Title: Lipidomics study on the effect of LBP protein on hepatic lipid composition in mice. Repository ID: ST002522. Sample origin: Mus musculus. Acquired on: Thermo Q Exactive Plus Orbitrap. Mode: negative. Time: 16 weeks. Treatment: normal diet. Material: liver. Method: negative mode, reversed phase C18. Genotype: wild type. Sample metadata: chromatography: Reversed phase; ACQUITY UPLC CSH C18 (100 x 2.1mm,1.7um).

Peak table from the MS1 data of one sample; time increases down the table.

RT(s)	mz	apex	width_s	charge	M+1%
973	223.0265	1.4e5	5	-	-
973	704.8104	4.2e4	76	-	-
975	216.0050	1.5e5	61	-	-
975	500.8492	8.4e4	80	-	-
975	648.8503	4.4e4	60	-	-
975	336.8919	3.2e4	19	-	-
976	330.8651	5.1e4	159	-	-
976	692.8508	3.7e4	18	-	-
976	827.3865	3.2e4	12	-	-
977	1427.9864	7.6e4	5	1	67
977	537.0938	3.9e4	125	-	-
979	805.6190	1.6e5	31	1	68
979	214.9500	5.5e4	50	-	-
979	298.8526	4.5e4	62	-	-
979	413.8862	3.8e4	47	-	-
979	281.8515	3.6e4	41	-	-
980	391.8938	3.8e4	77	-	-
981	394.8503	4.0e4	137	-	-
981	543.8697	3.8e4	5	-	-
981	282.2499	3.3e4	43	-	-
983	795.5902	4.0e4	14	-	-
984	587.6868	1.3e5	19	-	-
984	432.8623	8.8e4	80	1	35
984	253.8076	4.3e4	33	-	-
984	638.8210	3.5e4	43	-	-
984	378.2733	3.5e4	98	-	-
986	490.8203	3.4e4	56	-	-
987	292.0425	3.3e4	15	-	-
988	208.9426	5.9e4	14	-	-
988	526.8515	5.5e4	26	-	-
988	292.7712	4.8e4	92	-	-
988	287.1118	3.2e4	15	-	-
988	313.0764	3.2e4	14	-	-
990	215.0637	5.9e4	62	-	-
990	472.8299	4.2e4	24	-	-
990	269.1376	3.2e4	23	-	-
991	500.8234	1.7e5	16	-	-
991	313.8635	1.2e5	19	-	-
991	835.6118	4.1e4	54	-	-
991	270.7988	4.0e4	35	-	-
